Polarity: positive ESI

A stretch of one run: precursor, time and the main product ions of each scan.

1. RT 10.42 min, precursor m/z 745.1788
# ProductMz	Rel. Int.
745.1778	100
725.8320	6
743.5195	5
741.5071	4
743.1910	4
726.1640	4
737.4921	3
741.1688	3
725.4979	2
743.0122	2
305.8639	2
409.2726	2
524.3394	2
445.2616	2
274.1902	2
742.8460	2
742.7745	2
157.1266	2

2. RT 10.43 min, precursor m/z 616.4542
# ProductMz	Rel. Int.
616.4509	100
475.9942	12
613.4155	8
261.9442	8
269.9370	7
287.9474	7
558.0093	7
228.9085	6
210.9140	6
540.0081	6
613.9782	6
175.1323	6
311.9468	5
373.9704	5
254.9209	5
306.7494	5
322.9592	5
164.9522	5

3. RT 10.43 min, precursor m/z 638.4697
# ProductMz	Rel. Int.
638.4641	100
636.9376	10
164.9211	6
351.2236	6
634.9304	6
326.9229	6
357.2338	6
160.9868	6
613.9076	6
634.6740	6
412.9680	6
635.0639	6
327.2367	5
371.2381	5
393.0852	5
314.8938	5
394.2013	5
493.3108	5

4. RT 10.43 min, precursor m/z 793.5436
# ProductMz	Rel. Int.
793.5447	100
789.5407	67
789.8726	38
790.2120	28
789.2031	22
774.5264	22
775.1805	10
625.0093	9
526.3441	8
740.8555	8
791.8899	8
496.3311	8
740.1573	8
789.2607	8
765.5453	7
774.1186	7
779.5336	7
755.8704	7

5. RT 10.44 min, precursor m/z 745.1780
# ProductMz	Rel. Int.
745.1785	100
743.5231	6
725.4911	5
741.5145	4
743.1923	4
741.1784	4
325.2195	4
725.8354	3
743.2341	3
679.4595	3
186.1208	2
117.0919	2
247.8355	2
233.1717	2
742.8594	2
467.3066	2
621.4224	2
740.8503	2

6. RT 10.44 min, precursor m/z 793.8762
# ProductMz	Rel. Int.
793.8771	100
789.8690	43
790.2034	41
789.5416	26
792.2232	19
774.1836	17
789.2089	15
735.5082	12
99.0776	11
790.8785	10
409.2715	10
744.8394	10
791.5527	9
745.5178	9
774.5341	9
726.1534	9
792.0505	9
346.2387	8

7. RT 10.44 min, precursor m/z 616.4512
# ProductMz	Rel. Int.
616.4518	100
540.0017	17
269.9387	12
287.9440	10
413.9729	10
243.9368	10
331.9538	7
477.9873	6
613.4243	6
248.9130	5
244.9162	5
226.9775	5
270.9222	5
485.7406	4
217.1083	4
306.2520	4
353.9291	4
558.0220	4

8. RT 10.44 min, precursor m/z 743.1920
# ProductMz	Rel. Int.
740.8410	100
740.5013	89
740.1762	47
525.3582	29
741.5075	22
741.1943	21
740.0001	17
739.5065	16
243.1519	15
505.3419	15
740.1016	14
331.2043	13
741.3299	13
239.9208	13
739.8387	13
740.9754	13
117.0911	12
175.1359	12

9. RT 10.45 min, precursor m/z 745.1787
# ProductMz	Rel. Int.
745.1761	100
743.5319	4
725.8271	3
725.4907	3
742.8392	2
409.2692	2
325.2180	2
737.5070	2
742.5310	2
267.1791	2
741.5217	2
743.1920	2
387.2386	2
467.3109	1
741.1930	1
99.0795	1
438.2957	1
447.2942	1

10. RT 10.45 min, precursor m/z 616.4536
# ProductMz	Rel. Int.
616.4512	100
540.0170	11
243.9383	11
506.3526	8
455.9955	8
244.9228	8
351.9625	8
393.9658	7
475.9971	7
329.9410	7
605.2124	7
309.9468	7
195.7967	7
289.9416	7
447.2316	7
607.0962	6
287.9525	6
597.4197	6

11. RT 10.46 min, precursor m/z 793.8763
# ProductMz	Rel. Int.
793.8779	100
789.8687	30
789.5451	16
790.5190	11
774.5210	11
790.1994	10
790.5555	9
745.8604	9
792.2114	9
791.8935	9
315.8742	7
99.0798	7
137.1061	7
745.1576	7
791.8114	6
505.3470	5
791.0738	5
373.7443	5

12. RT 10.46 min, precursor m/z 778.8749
# ProductMz	Rel. Int.
774.8613	100
775.1989	82
774.5308	49
775.5326	39
778.8726	39
726.1613	17
725.4995	17
775.8679	12
725.8401	8
759.8677	8
776.1953	8
760.1727	6
776.8497	6
547.3467	6
774.0101	6
173.0789	5
274.2137	5
777.0382	5

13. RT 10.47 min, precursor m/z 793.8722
# ProductMz	Rel. Int.
793.8821	100
789.8755	17
774.5353	13
790.1987	12
791.8988	8
745.1705	7
758.0163	6
791.5590	5
329.1898	5
791.1989	5
792.0711	5
790.8635	5
792.2198	4
491.3204	4
789.5135	4
789.5679	4
230.8214	4
395.7524	4

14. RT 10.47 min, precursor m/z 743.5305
# ProductMz	Rel. Int.
740.4975	100
740.8395	53
740.1740	46
741.5178	26
739.8276	25
467.3092	20
496.3209	20
741.1659	20
740.9948	19
273.1866	19
737.4976	19
679.4585	19
725.8369	17
619.3956	17
525.3903	14
325.2150	13
741.8522	13
700.4792	13

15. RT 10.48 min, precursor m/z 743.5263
# ProductMz	Rel. Int.
740.8370	100
740.4997	93
743.5222	71
740.1705	69
447.2960	58
467.3150	42
740.2463	37
741.1605	37
680.4804	35
267.1765	35
725.5027	32
726.4926	31
741.4946	29
371.2439	28
728.9944	27
739.4829	27
554.3632	26
525.8634	25

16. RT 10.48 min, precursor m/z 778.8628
# ProductMz	Rel. Int.
774.8687	100
778.8602	55
775.1989	53
775.5356	24
759.5259	17
774.5301	16
759.8502	14
760.2137	10
725.8173	9
775.8609	9
760.1777	8
760.5235	8
719.0156	8
725.4902	8
378.9347	7
774.9279	7
776.5527	7
101.0957	6

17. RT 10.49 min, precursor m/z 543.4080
# ProductMz	Rel. Int.
543.4053	100
314.0813	13
184.8861	13
541.2779	12
540.5642	11
379.3017	11
408.1744	10
429.1887	9
477.1904	9
115.9647	9
227.0116	8
230.9892	8
132.9873	8
485.2549	8
324.9065	8
405.9388	7
415.2842	7
524.4077	7

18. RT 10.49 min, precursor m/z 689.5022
# ProductMz	Rel. Int.
689.5041	100
686.4422	35
670.6946	20
606.3856	14
673.6991	14
687.1331	14
687.4635	14
117.0891	12
598.4175	12
264.1759	12
483.9804	11
685.9954	11
483.3052	9
496.3187	9
685.7220	9
273.1614	8
273.0343	8
429.1788	8

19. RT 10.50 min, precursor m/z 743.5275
# ProductMz	Rel. Int.
740.5057	100
740.8380	67
743.5193	66
740.1725	51
741.4938	40
740.2356	37
737.5059	32
740.7474	29
157.1151	27
739.9764	25
741.1641	24
306.2031	23
175.1264	23
742.0021	21
186.1347	20
383.2604	19
115.0742	19
344.8978	19

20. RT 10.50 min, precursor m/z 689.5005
# ProductMz	Rel. Int.
689.4971	100
686.4308	20
687.4538	18
687.9666	12
670.4388	12
687.1400	12
459.9598	11
687.5398	10
574.8994	9
533.0155	9
686.4749	9
292.0156	8
464.0513	8
686.7338	8
686.1923	8
259.9823	7
304.9404	7
383.1185	7
